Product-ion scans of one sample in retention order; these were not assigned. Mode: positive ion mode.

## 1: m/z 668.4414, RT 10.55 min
strong (>30%): 668.4371
medium (5-30%): 117.0885 175.1294 389.2434 468.2995
weak (<5%): 133.0832 157.1216 177.1087 255.1549 333.1802 351.2127 375.2226 417.2570 433.2697 438.2839 439.2725 505.3317 621.4110 623.3887 665.4329 666.4333 666.9413

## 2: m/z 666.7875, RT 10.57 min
strong (>30%): 99.0786 115.0711 117.0869 133.0838 157.1222 175.1308 233.1723 331.2037 375.2256 381.2261 389.2369 409.2628 410.2494 447.2881 468.2904 505.3256 507.3043 526.8363 563.3634 565.3412 623.3829 663.4381

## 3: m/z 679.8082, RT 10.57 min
strong (>30%): 115.0732 117.0890 175.1310 389.2415 432.2627 447.2833 461.2838 505.3260 621.4082 667.4053 677.4355 677.6926 677.7684
medium (5-30%): 99.0784 233.1726 374.2165 403.2401 432.7577 467.3018 490.3076 563.3586 678.0961

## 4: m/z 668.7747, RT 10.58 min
strong (>30%): 668.7717
medium (5-30%): 87.0433 117.0883 233.1721 352.2089 381.2303 391.2224 409.2594 410.2492 447.2840 449.2673 468.2905 497.3099 505.3238 563.3612 621.4057 623.3856 666.6895
weak (<5%): 175.1275 389.2412 439.2713 526.3287

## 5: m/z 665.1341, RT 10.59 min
strong (>30%): 99.0787 115.0729 117.0893 157.1186 175.1294 233.1686 313.1900 380.2346 389.2443 391.2255 405.2344 409.2580 439.2698 447.2837 449.2615 497.3109 505.3218 563.3619 579.3634 621.4040 623.3801 663.4329

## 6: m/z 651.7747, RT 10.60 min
strong (>30%): 115.0738 117.0875 157.1220 175.1307 233.1675 371.2355 375.2294 389.2419 405.2339 408.2490 409.2583 446.2716 447.2808 463.2776 504.3202 505.3175 621.4050 637.4006 648.4186 648.7575 649.0922 649.4273

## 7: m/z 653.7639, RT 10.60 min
strong (>30%): 653.7602
medium (5-30%): 117.0893 175.1297 447.2818
weak (<5%): 89.0584 99.0790 157.1197 233.1695 313.1940 347.1924 388.2359 389.2448 433.2675 463.2771 467.2998 475.3028 505.3219 563.3584 580.3641 621.4072 637.4014 651.4153

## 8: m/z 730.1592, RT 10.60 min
strong (>30%): 99.0787 115.0728 117.0876 133.0851 157.1184 175.1299 233.1689 432.2600 453.2887 475.3019 637.4039 681.4219 726.4733 726.8151 727.1400 727.4624 728.4738
medium (5-30%): 87.0425 177.1106 359.2145 482.3052 504.3247

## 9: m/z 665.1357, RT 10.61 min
strong (>30%): 87.0428 117.0882 175.1291 177.1106 186.1209 233.1742 333.1851 352.2097 389.2413 409.2609 447.2832 449.2591 468.2906 497.3017 505.3256 506.3371 507.3042 563.3654 623.3782 662.7592 663.0910 663.4243

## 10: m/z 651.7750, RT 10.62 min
strong (>30%): 99.0783 103.0723 117.0875 133.0841 157.1198 175.1293 233.1712 331.2014 389.2463 405.2375 446.2750 447.2817 463.2799 475.2990 505.3216 535.3325 563.3657 564.3718 579.3570 621.4083 637.3938 648.7515

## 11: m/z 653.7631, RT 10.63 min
strong (>30%): 653.7598
medium (5-30%): 117.0885 447.2852 621.4013
weak (<5%): 87.0423 133.0844 157.1183 175.1302 233.1699 347.1955 371.2346 389.2402 405.2359 409.2619 417.2527 446.2709 463.2765 505.3199 563.3640 579.3599 637.4044 651.4127

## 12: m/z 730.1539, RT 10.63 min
strong (>30%): 87.0421 99.0778 115.0755 117.0878 133.0859 175.1294 177.1102 233.1667 371.2289 417.2395 431.2699 453.2848 468.2907 475.2863 491.3105 526.3343 593.3699 726.4647 726.8072 727.1417 727.4772 727.9363

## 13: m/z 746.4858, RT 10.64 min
strong (>30%): 746.4854
medium (5-30%): 117.0892 157.1164 175.1293 389.2401 505.3304 621.4111
weak (<5%): 89.0579 115.0712 133.0818 144.0719 159.1378 233.1738 447.2745 556.3550 563.3657 665.4261 679.4619 680.4525 738.4758 741.4382 744.8320

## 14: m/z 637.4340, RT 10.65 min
strong (>30%): 99.0795 115.0714 117.0874 157.1184 331.1994 366.2202 371.2354 389.2454 395.2426 419.2505 447.2805 453.2839 477.2943 505.3252 535.3316 540.8555 563.3607 593.3782 619.3956 621.4075 634.4117 635.1479

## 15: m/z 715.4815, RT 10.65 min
strong (>30%): 89.0561 115.0728 117.0885 133.0846 157.1195 175.1299 255.1532 389.2417 405.2357 419.2410 461.2787 477.2889 526.8266 651.4254 695.4484 712.1294 712.4624 712.7935 713.1370
medium (5-30%): 99.0790 711.4627 713.4567

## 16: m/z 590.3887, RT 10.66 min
strong (>30%): 587.5352 588.5389 590.3880
medium (5-30%): 310.3081 389.2457 447.2841 505.3270
weak (<5%): 467.3100 587.3963

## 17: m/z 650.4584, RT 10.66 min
strong (>30%): 99.0779 117.0880 133.0821 175.1286 186.1207 233.1695 359.2145 388.2327 389.2439 417.2536 433.2728 447.2899 463.2835 475.2982 504.8309 505.3236 533.8442 563.3691 621.4088 637.4016 647.4230 648.4171

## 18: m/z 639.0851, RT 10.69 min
strong (>30%): 639.0857
medium (5-30%): 117.0891 389.2467 447.2848
weak (<5%): 87.0413 157.1168 175.1303 361.2068 371.2336 380.2384 395.2390 409.2631 419.2554 424.2607 438.2749 453.2810 478.2977 505.3275 511.3252 563.3604 593.3654 621.4014

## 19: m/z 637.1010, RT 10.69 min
strong (>30%): 99.0786 117.0876 157.1016 157.1181 172.1045 313.1922 331.2028 366.2245 389.2428 395.2464 409.2619 419.2515 424.2605 447.2838 453.2859 477.2935 482.3050 505.3200 511.3286 563.3628 593.3821 621.4039

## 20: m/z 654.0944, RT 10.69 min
strong (>30%): 654.0956
medium (5-30%): 117.0885 133.0839 157.1004 172.1026 175.1292 186.1200 330.1952 380.2396 389.2426 405.2395 409.2568 409.7672 417.2563 447.2888 475.2961 505.3185 533.3336 563.3676 579.3596 621.4095 637.3997

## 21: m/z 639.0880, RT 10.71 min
strong (>30%): 639.0848
medium (5-30%): 117.0881 447.2851 505.3214
weak (<5%): 89.0585 115.0740 233.1695 361.2134 366.2233 389.2389 419.2525 424.2614 433.2708 438.2773 460.2875 482.8030 511.3259 535.3326 540.3399 549.3488 593.3715 621.4038

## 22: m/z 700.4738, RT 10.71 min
strong (>30%): 99.0785 117.0894 133.0846 157.1248 175.1306 377.2067 389.2409 395.2439 419.2556 447.2791 461.2825 468.2941 563.3597 579.3566 621.4116 651.4197 697.4388 697.7818 698.1218 698.4561 698.9244 698.9697

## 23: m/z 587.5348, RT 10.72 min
strong (>30%): 587.5346
weak (<5%): 117.0878 175.1275 313.1933 380.2393 389.2404 447.2869 467.2911 563.3690

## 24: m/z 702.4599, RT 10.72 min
strong (>30%): 702.4574
medium (5-30%): 99.0785 117.0887 175.1290
weak (<5%): 89.0585 115.0711 151.0845 177.1107 361.2104 389.2409 403.2386 409.2502 432.2568 447.2838 449.2614 461.2811 505.3250 519.3221 563.3611 607.3868 621.4068 695.4446

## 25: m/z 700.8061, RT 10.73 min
strong (>30%): 115.0751 117.0879 133.0830 175.1288 233.1711 319.1655 359.2144 389.2414 405.2328 424.2592 433.2654 446.2771 453.2824 460.2867 461.2759 505.3216 563.3608 565.3446 609.3701 697.4550 697.7802 698.4541

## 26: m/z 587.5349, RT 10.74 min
strong (>30%): 587.5352
weak (<5%): 80.9466 158.9567 190.8976 409.2554 505.3207

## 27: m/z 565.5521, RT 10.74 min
strong (>30%): 282.2732 310.3044
medium (5-30%): 281.2923 283.2785 299.3017 300.2999 309.3207 311.3076 327.3309 563.3632 565.5560

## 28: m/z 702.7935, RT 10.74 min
strong (>30%): 702.7935
medium (5-30%): 87.0409 99.0786 117.0886 157.1193 175.1296 233.1682 377.2069 409.2532 432.2581 447.2805 493.2902 505.3260 563.3614 609.3707 621.4024
weak (<5%): 89.0558 381.2270 446.2733 461.7862 477.2977 519.3180

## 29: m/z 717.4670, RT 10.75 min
strong (>30%): 717.4684
medium (5-30%): 99.0765 117.0880 173.0938 175.1296 177.1079 244.1602 380.7479 409.2556 425.2553 438.2815 447.2794 454.2711 505.3239 512.3090 554.3558 563.3632 621.4072 679.4417 680.4443 711.4314 714.2264

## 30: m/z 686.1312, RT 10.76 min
strong (>30%): 87.0428 115.0724 117.0880 157.1183 175.1284 190.8993 233.1693 373.2327 402.2482 431.2715 433.2618 438.2787 477.2939 505.3228 535.3337 593.3720 621.4002 679.4396 682.7752 683.1122 683.4427
medium (5-30%): 409.2569

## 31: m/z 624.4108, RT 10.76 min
strong (>30%): 622.0142
medium (5-30%): 539.9936 624.4089
weak (<5%): 477.9776

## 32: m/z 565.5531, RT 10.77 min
strong (>30%): 282.2737 310.3043 327.3308
medium (5-30%): 281.2903 283.2772 299.3007 300.3061 309.3199 311.3063 328.3359 565.5552

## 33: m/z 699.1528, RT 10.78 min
strong (>30%): 117.0872 133.0829 157.1191 175.1304 233.1715 313.1909 319.1683 389.2452 433.2713 447.2809 490.3010 505.3264 551.3240 563.3671 621.4002 667.4017 696.7737
medium (5-30%): 331.2003 435.2495 549.3406 679.4444 697.4446

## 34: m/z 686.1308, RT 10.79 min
strong (>30%): 99.0778 115.0722 117.0880 157.1181 175.1289 190.8977 333.1791 375.2286 389.2409 410.2508 433.2657 447.2811 468.2924 477.2928 489.3077 563.3619 621.4065 623.3829 679.4486 681.4257 682.4307 683.1028

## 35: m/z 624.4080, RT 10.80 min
strong (>30%): 622.0134
medium (5-30%): 539.9917 624.4075
weak (<5%): 477.9772

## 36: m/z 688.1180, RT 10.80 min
strong (>30%): 688.1168
medium (5-30%): 99.0785 117.0893 175.1297 190.8967 233.1692 389.2430 409.2546 433.2689 439.2694 447.2815 460.2860 504.3107 505.3205 563.3619 621.4024 681.4318
weak (<5%): 391.2183 417.2467 468.2912 623.3757 679.4382

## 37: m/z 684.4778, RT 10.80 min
strong (>30%): 115.0729 117.0882 133.0839 157.1196 175.1281 190.8967 233.1694 389.2378 409.2642 433.2688 439.2690 447.2815 497.3093 505.3217 563.3650 621.4089 623.3798 679.4401 681.4226 682.4240 682.6804 682.7798

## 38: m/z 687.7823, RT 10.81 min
strong (>30%): 687.7808
medium (5-30%): 117.0886 621.4052 679.4362
weak (<5%): 99.0782 115.0723 175.1288 190.8994 389.2455 391.2196 409.2572 410.2464 438.2848 439.2696 447.2796 449.2581 497.3089 497.8085 526.3337 563.3573 623.3812 665.4293

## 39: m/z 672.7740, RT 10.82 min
strong (>30%): 672.7717
medium (5-30%): 117.0871 175.1286 505.3193
weak (<5%): 115.0743 157.1177 389.2379 405.2415 409.2584 424.2599 429.2758 438.2710 447.2773 463.2760 491.3102 504.3159 521.3173 533.3392 563.3666 593.3701 637.3973 669.4147

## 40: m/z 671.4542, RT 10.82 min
strong (>30%): 107.9637 108.0847 115.0730 117.0880 157.1192 175.1306 233.1716 347.1942 388.2400 389.2414 405.2328 419.2448 446.2751 447.2846 463.2755 475.2965 505.3237 521.3237 563.3637 621.4058 668.0981 668.4378

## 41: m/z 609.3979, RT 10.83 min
strong (>30%): 609.3978
medium (5-30%): 409.2612 438.2845 447.2819 563.3618 564.3678
weak (<5%): 87.0428 107.9630 115.0724 117.0888 175.1300 197.1093 310.2997 313.1992 380.2400 389.2392 409.7600 438.7762 467.3035 467.7944 505.3260 554.3720

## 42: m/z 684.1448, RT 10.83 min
strong (>30%): 117.0888 157.1177 175.1291 177.1080 190.8967 233.1666 380.2346 381.2303 389.2432 410.2483 438.2730 447.2818 449.2604 467.3006 467.8016 505.3192 507.2965 563.3582 621.4056 679.4539 681.4189 682.1071

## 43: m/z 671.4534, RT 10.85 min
strong (>30%): 115.0751 117.0879 175.1296 388.2307 389.2400 405.2379 409.2559 446.2776 446.7737 447.2827 463.2739 491.3052 505.3160 521.3160 563.3637 579.3558 607.3954 621.4016 637.3965 665.4373 668.0995 668.4450

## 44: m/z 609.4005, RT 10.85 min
strong (>30%): 609.3967
medium (5-30%): 389.2420 409.2561 447.2789 505.3205
weak (<5%): 87.0417 115.0720 175.1296 215.1422 310.3011 313.1911 322.1942 371.2319 380.2373 438.2758 438.7789 448.2887 467.3010 503.3120 506.3229 554.3538 563.3636

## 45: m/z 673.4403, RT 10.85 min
strong (>30%): 673.4407
medium (5-30%): 117.0883 175.1301 389.2442 446.2709 447.2819 475.2928 505.3249 563.3609 621.3999
weak (<5%): 99.0768 115.0711 313.1871 388.2336 417.2569 438.2765 448.2821 453.2777 463.2866 504.3111 533.3309 637.3955

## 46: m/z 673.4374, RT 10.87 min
strong (>30%): 673.4381
medium (5-30%): 380.2367 389.2400 417.2577 438.2798 447.2812 505.3201 563.3603 621.3965
weak (<5%): 99.0776 157.1169 351.2206 388.2252 405.2325 409.2560 424.2605 446.2784 467.2963 475.2957 504.3167 533.3381 564.3641

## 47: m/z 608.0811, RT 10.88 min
strong (>30%): 117.0881 313.1862 331.1985 371.2318 380.2380 389.2423 409.2599 438.2779 447.2816 448.2845 467.2948 505.3210 506.3208 525.3453 563.3605
medium (5-30%): 99.0759 107.9625 175.1271 310.3082 390.2471 467.7987 496.8177

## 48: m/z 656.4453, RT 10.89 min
strong (>30%): 87.0420 108.0814 117.0879 175.1301 233.1666 361.2117 366.2189 380.2329 389.2399 409.2615 424.2626 447.2828 453.7857 535.3279 563.3582 593.3563 621.3911 651.4093 653.4276 653.7625 654.0992 654.4357

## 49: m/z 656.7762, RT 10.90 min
strong (>30%): 117.0880 157.1171 361.2087 380.2495 389.2407 409.2510 419.2564 424.2643 438.2709 447.2812 453.2792 482.3005 496.3166 505.3211 511.8159 535.3312 563.3579 593.3672 621.4075 651.4150 653.4132 653.7598

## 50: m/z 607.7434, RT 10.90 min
strong (>30%): 117.0882 175.1289 313.1872 331.1998 389.2399 409.2577 409.7584 438.2772 447.2820 467.2962 505.3199 525.3417 563.3587
medium (5-30%): 233.1686 310.3053 351.2179 380.2295 380.7415 429.2739 554.3612 564.3784 605.4112

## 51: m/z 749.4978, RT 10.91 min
strong (>30%): 107.9631 115.0727 117.0869 157.1191 175.1293 233.1716 373.2293 409.2562 433.2618 447.2797 477.2866 483.2911 491.3073 505.3241 679.4365 695.4391 737.4874 745.8269 746.1489 746.4759 746.8159 747.4741

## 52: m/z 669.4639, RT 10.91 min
strong (>30%): 117.0885 157.1181 175.1294 233.1698 313.1868 388.2309 389.2444 405.2317 409.2557 417.2581 438.2784 447.2837 463.2737 467.3000 505.3202 533.3311 621.3915 637.3962 666.6785 666.9399 667.4153 667.7651

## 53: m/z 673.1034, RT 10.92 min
strong (>30%): 673.1024
medium (5-30%): 175.1279 447.2758 621.3989
weak (<5%): 117.0867 330.1927 347.1947 351.2143 359.2148 371.2322 380.2402 389.2389 405.2361 409.2540 417.2542 438.2755 446.2686 463.2731 505.3239 533.3239 563.3640 637.3989

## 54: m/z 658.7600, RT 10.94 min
strong (>30%): 658.7628
medium (5-30%): 117.0876 175.1255 389.2430 419.2488 424.2565 438.2841 447.2793 453.2790 477.2822 563.3558 593.3726 621.4061 651.4114 655.6770
weak (<5%): 322.1978 331.2016 366.2198 395.2477 482.2993 505.3268 511.3184

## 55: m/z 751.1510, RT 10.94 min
strong (>30%): 751.1513
medium (5-30%): 117.0879 157.1173 175.1291 177.1087 447.2766 505.3136 737.4826
weak (<5%): 81.0273 99.0776 115.0703 186.1186 349.1732 380.2362 389.2353 402.7532 476.2855 554.3562 563.3473 564.3638 621.3995 679.4306

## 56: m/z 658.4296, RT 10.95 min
strong (>30%): 658.4291
weak (<5%): 117.0884 157.1179 175.1262 186.1193 361.2105 371.2298 389.2351 395.2412 419.2489 424.2615 438.2762 447.2832 467.3029 477.2827 505.3225 535.3316 563.3610 607.3787 621.4001 651.4042 655.4055

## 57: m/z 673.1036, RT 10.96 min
strong (>30%): 673.1033
medium (5-30%): 117.0871 389.2377 405.2321 447.2845 475.2976 505.3224
weak (<5%): 99.0780 175.1251 313.1930 409.2556 417.2541 438.2769 446.2678 463.2687 482.2983 504.3089 521.3124 563.3608 579.3572 621.3980 670.4312

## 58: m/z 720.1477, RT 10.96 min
strong (>30%): 87.0417 99.0783 117.0882 133.0833 175.1283 381.2310 446.2706 447.2766 505.3209 549.3409 563.3572 621.3954 679.4437 716.7903 717.1285 717.4678
medium (5-30%): 108.0831 438.2719 463.2740 467.2883 482.2937 709.4443

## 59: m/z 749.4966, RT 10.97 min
strong (>30%): 99.0766 115.0718 117.0868 133.0787 144.0712 175.1272 349.1740 380.2331 389.2315 419.2523 447.2745 476.2810 505.3156 563.3482 564.3592 581.3367 621.4031 679.4456 737.4763 745.8197 746.1436 746.4806

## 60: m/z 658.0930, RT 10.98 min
strong (>30%): 658.0937
medium (5-30%): 175.1276 447.2769 505.3210
weak (<5%): 117.0876 361.2099 366.2181 389.2388 409.2554 419.2530 424.2635 438.7699 477.2999 491.3062 511.3213 535.3268 563.3611 593.3744 621.4017 651.4040 655.6738 655.9319

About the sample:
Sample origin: Rattus norvegicus
Mass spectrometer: impact
Sample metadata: material: cecal content; method: C18 reversed-phase UHPLC, positive mode, Bruker maXis Impact
Keywords: GNPS, Metabolomics
MassIVE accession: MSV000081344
